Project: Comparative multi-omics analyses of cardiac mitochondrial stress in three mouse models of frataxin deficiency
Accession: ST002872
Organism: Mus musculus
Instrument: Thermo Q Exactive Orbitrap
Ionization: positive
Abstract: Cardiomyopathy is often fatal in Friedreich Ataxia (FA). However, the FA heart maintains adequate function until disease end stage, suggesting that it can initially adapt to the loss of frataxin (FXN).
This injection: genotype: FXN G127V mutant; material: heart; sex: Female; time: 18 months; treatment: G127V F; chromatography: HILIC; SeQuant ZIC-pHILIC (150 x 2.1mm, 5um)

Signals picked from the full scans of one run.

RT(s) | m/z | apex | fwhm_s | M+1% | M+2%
125 | 444.318 | 7.0e4 | 9 | - | -
125 | 302.145 | 6.9e4 | 6 | - | -
125 | 784.490 | 6.5e4 | 13 | - | -
125 | 430.301 | 5.1e4 | 9 | - | -
125 | 288.290 | 5.1e4 | 21 | - | -
125 | 294.191 | 4.4e4 | 5 | - | -
125 | 154.061 | 3.7e4 | 196 | - | -
126 | 780.459 | 2.6e5 | 15 | 35 | -
126 | 696.438 | 2.0e5 | 15 | 33 | -
126 | 173.081 | 1.6e5 | 10 | - | -
126 | 266.196 | 1.4e5 | 10 | - | -
126 | 490.322 | 1.3e5 | 13 | - | -
126 | 379.249 | 1.2e5 | 13 | 31 | -
126 | 264.181 | 1.2e5 | 9 | - | -
126 | 401.262 | 9.6e4 | 13 | - | -
126 | 416.249 | 8.6e4 | 11 | - | -
126 | 466.175 | 8.5e4 | 14 | - | -
126 | 224.186 | 8.3e4 | 8 | - | -
126 | 356.264 | 8.1e4 | 10 | - | -
126 | 294.227 | 7.7e4 | 16 | - | -
126 | 271.152 | 7.3e4 | 11 | - | -
126 | 578.375 | 6.9e4 | 15 | - | -
126 | 214.180 | 6.7e4 | 14 | - | -
126 | 286.150 | 5.0e4 | 8 | - | -
126 | 295.211 | 5.0e4 | 6 | - | -
126 | 285.147 | 4.4e4 | 5 | - | -
126 | 405.246 | 4.3e4 | 9 | - | -
126 | 610.391 | 4.3e4 | 11 | - | -
126 | 284.186 | 3.9e4 | 8 | - | -
126 | 115.075 | 3.8e4 | 19 | - | -
128 | 421.259 | 3.3e5 | 15 | 42 | -
128 | 428.374 | 1.7e5 | 18 | 28 | -
128 | 328.197 | 1.6e5 | 10 | - | -
128 | 824.485 | 1.5e5 | 18 | 41 | -
128 | 362.117 | 1.5e5 | 13 | - | -
128 | 372.223 | 1.5e5 | 10 | - | -
128 | 207.159 | 1.4e5 | 9 | - | -
128 | 272.134 | 1.4e5 | 8 | - | -
128 | 446.296 | 1.3e5 | 14 | - | -
128 | 241.105 | 1.3e5 | 9 | - | -
128 | 175.133 | 1.2e5 | 9 | - | -
128 | 386.275 | 9.0e4 | 13 | - | -
128 | 155.070 | 5.9e4 | 15 | - | -
128 | 383.264 | 5.4e4 | 13 | - | -
128 | 357.236 | 4.8e4 | 10 | - | -
128 | 284.972 | 4.6e4 | 19 | - | -
128 | 274.084 | 4.3e4 | 5 | - | -
128 | 312.238 | 4.2e4 | 20 | - | -
128 | 252.181 | 4.2e4 | 8 | - | -
128 | 468.317 | 3.9e4 | 8 | - | -
128 | 741.389 | 3.7e4 | 9 | - | -
128 | 267.159 | 3.2e4 | 18 | - | -
129 | 518.318 | 3.0e5 | 19 | 47 | -
129 | 377.233 | 2.3e5 | 14 | 42 | -
129 | 474.292 | 1.1e5 | 24 | 50 | -
129 | 697.361 | 5.9e4 | 13 | - | -
129 | 258.155 | 4.9e4 | 11 | - | -
129 | 202.144 | 4.1e4 | 10 | - | -
129 | 218.154 | 2.8e4 | 16 | - | -
130 | 496.304 | 2.0e5 | 19 | 59 | -
130 | 399.748 | 1.7e5 | 15 | - | -
130 | 284.170 | 1.6e5 | 9 | - | -
130 | 242.123 | 8.8e4 | 8 | - | -
130 | 289.141 | 7.8e4 | 9 | - | -
130 | 211.133 | 7.6e4 | 10 | - | -
130 | 200.165 | 5.2e4 | 11 | - | -
130 | 256.139 | 4.9e4 | 5 | - | -
130 | 267.144 | 4.7e4 | 5 | - | -
130 | 288.180 | 4.2e4 | 10 | - | -
130 | 72.041 | 3.4e4 | 8 | - | -
130 | 426.358 | 3.2e4 | 6 | - | -
132 | 191.128 | 2.1e5 | 9 | - | -
132 | 208.154 | 1.3e5 | 9 | - | -
132 | 342.249 | 1.3e5 | 11 | - | -
132 | 402.270 | 1.2e5 | 15 | - | -
132 | 609.310 | 1.1e5 | 14 | 32 | -
132 | 653.336 | 8.9e4 | 11 | - | -
132 | 228.144 | 7.7e4 | 8 | - | -
132 | 525.288 | 7.2e4 | 13 | - | -
132 | 497.236 | 6.4e4 | 12 | - | -
132 | 546.353 | 6.3e4 | 18 | - | -
132 | 569.314 | 6.1e4 | 10 | - | -
132 | 229.144 | 6.0e4 | 5 | - | -
132 | 312.202 | 5.0e4 | 6 | - | -
132 | 324.202 | 4.8e4 | 5 | - | -
132 | 261.133 | 4.7e4 | 13 | - | -
132 | 281.196 | 4.4e4 | 9 | - | -
132 | 298.222 | 4.2e4 | 6 | - | -
132 | 282.191 | 3.9e4 | 12 | - | -
132 | 338.200 | 3.4e4 | 8 | - | -
132 | 186.149 | 2.8e4 | 13 | - | -
132 | 228.160 | 2.8e4 | 8 | - | -
133 | 325.222 | 1.6e5 | 11 | - | -
133 | 347.204 | 9.4e4 | 9 | - | -
133 | 223.118 | 9.3e4 | 9 | - | -
133 | 240.144 | 8.6e4 | 9 | - | -
133 | 232.191 | 7.1e4 | 11 | - | -
133 | 504.338 | 6.9e4 | 14 | - | -
133 | 270.191 | 6.5e4 | 18 | - | -
133 | 632.385 | 5.5e4 | 13 | - | -
133 | 246.170 | 5.4e4 | 17 | - | -
133 | 541.262 | 5.2e4 | 10 | - | -
133 | 335.217 | 4.1e4 | 9 | - | -
133 | 227.104 | 3.8e4 | 5 | - | -
134 | 229.191 | 1.6e5 | 9 | - | -
134 | 481.262 | 1.0e5 | 14 | - | -
134 | 237.170 | 7.6e4 | 9 | - | -
134 | 588.359 | 7.1e4 | 15 | - | -
134 | 216.196 | 5.8e4 | 12 | - | -
134 | 452.278 | 5.7e4 | 21 | - | -
134 | 398.327 | 5.1e4 | 14 | - | -
134 | 548.364 | 4.6e4 | 14 | - | -
134 | 676.412 | 4.3e4 | 15 | - | -
134 | 153.091 | 3.3e4 | 10 | - | -
134 | 162.076 | 3.0e4 | 8 | - | -
135 | 565.283 | 1.3e5 | 15 | - | -
135 | 190.123 | 1.0e5 | 12 | - | -
135 | 544.333 | 1.0e5 | 14 | - | -
135 | 224.084 | 5.0e4 | 9 | - | -
135 | 410.275 | 4.9e4 | 12 | - | -
135 | 400.342 | 4.1e4 | 21 | - | -
135 | 313.182 | 4.0e4 | 9 | - | -
137 | 358.244 | 1.0e5 | 17 | - | -
137 | 268.176 | 5.6e4 | 12 | - | -
137 | 226.165 | 4.7e4 | 6 | - | -
137 | 218.139 | 4.5e4 | 13 | - | -
137 | 254.160 | 4.5e4 | 10 | - | -
137 | 155.045 | 2.7e4 | 174 | - | -
138 | 437.236 | 1.5e5 | 13 | - | -
138 | 396.311 | 1.1e5 | 17 | 22 | -
138 | 246.152 | 1.0e5 | 9 | - | -
138 | 460.312 | 1.0e5 | 13 | - | -
138 | 521.257 | 1.0e5 | 14 | 29 | -
138 | 453.210 | 8.0e4 | 13 | - | -
138 | 179.092 | 6.8e4 | 8 | - | -
138 | 192.138 | 6.6e4 | 36 | - | -
138 | 415.254 | 5.8e4 | 12 | - | -
138 | 237.133 | 4.3e4 | 6 | - | -
138 | 482.324 | 4.1e4 | 19 | - | -
138 | 196.170 | 4.1e4 | 10 | - | -
138 | 224.149 | 3.6e4 | 6 | - | -
138 | 214.144 | 3.6e4 | 17 | - | -
139 | 416.285 | 2.1e5 | 12 | 22 | -
139 | 238.201 | 1.8e5 | 9 | - | -
139 | 477.231 | 1.1e5 | 13 | - | -
139 | 500.307 | 1.1e5 | 12 | - | -
139 | 117.091 | 9.5e4 | 19 | - | -
139 | 409.184 | 9.3e4 | 10 | - | -
139 | 314.217 | 8.8e4 | 15 | - | -
139 | 158.118 | 6.5e4 | 26 | - | -
139 | 196.118 | 5.9e4 | 8 | - | -
139 | 172.133 | 5.5e4 | 28 | - | -
139 | 162.128 | 5.4e4 | 12 | - | -
139 | 226.180 | 3.8e4 | 14 | - | -
141 | 393.209 | 2.5e5 | 10 | 14 | -
141 | 371.228 | 2.2e5 | 10 | - | -
141 | 223.154 | 7.1e4 | 14 | - | -
141 | 140.107 | 2.5e4 | 52 | - | -
142 | 176.107 | 3.2e5 | 10 | - | -
142 | 156.138 | 8.2e4 | 26 | - | -
142 | 372.310 | 7.7e4 | 16 | - | -
142 | 230.248 | 6.2e4 | 16 | - | -
142 | 182.154 | 5.2e4 | 12 | - | -
142 | 208.133 | 5.0e4 | 17 | - | -
142 | 135.102 | 4.9e4 | 12 | - | -
142 | 411.223 | 4.7e4 | 12 | - | -
142 | 352.233 | 3.8e4 | 9 | - | -
142 | 290.142 | 2.9e4 | 8 | - | -
142 | 182.139 | 2.9e4 | 5 | - | -
142 | 506.318 | 2.9e4 | 9 | - | -
143 | 456.280 | 1.1e5 | 12 | - | -
143 | 433.205 | 8.7e4 | 10 | - | -
143 | 267.180 | 6.7e4 | 16 | - | -
143 | 148.112 | 6.5e4 | 12 | - | -
143 | 253.165 | 5.4e4 | 10 | - | -
144 | 178.123 | 1.7e5 | 16 | - | -
144 | 365.157 | 1.1e5 | 9 | - | -
144 | 289.162 | 5.5e4 | 12 | - | -
144 | 101.107 | 3.7e4 | 83 | - | -
144 | 284.972 | 3.1e4 | 13 | - | -
144 | 181.097 | 2.9e4 | 169 | - | -
146 | 322.057 | 2.5e5 | 10 | 14 | 10
146 | 384.223 | 1.4e5 | 13 | - | -
146 | 291.145 | 9.2e4 | 14 | - | -
147 | 100.112 | 1.8e5 | 27 | - | -
147 | 187.144 | 9.8e4 | 9 | - | -
147 | 367.196 | 6.5e4 | 12 | - | -
147 | 389.178 | 5.0e4 | 10 | - | -
147 | 166.123 | 4.6e4 | 21 | - | -
148 | 368.280 | 3.5e5 | 18 | 23 | -
148 | 412.254 | 7.9e4 | 10 | - | -
148 | 462.291 | 4.7e4 | 12 | - | -
148 | 179.128 | 4.5e4 | 7 | - | -
150 | 209.139 | 1.1e5 | 8 | - | -
150 | 321.131 | 9.2e4 | 10 | - | -
150 | 249.095 | 8.9e4 | 8 | - | -
150 | 199.144 | 6.9e4 | 13 | - | -
150 | 199.108 | 4.5e4 | 19 | - | -
150 | 231.120 | 4.0e4 | 7 | - | -
150 | 254.196 | 3.7e4 | 7 | - | -
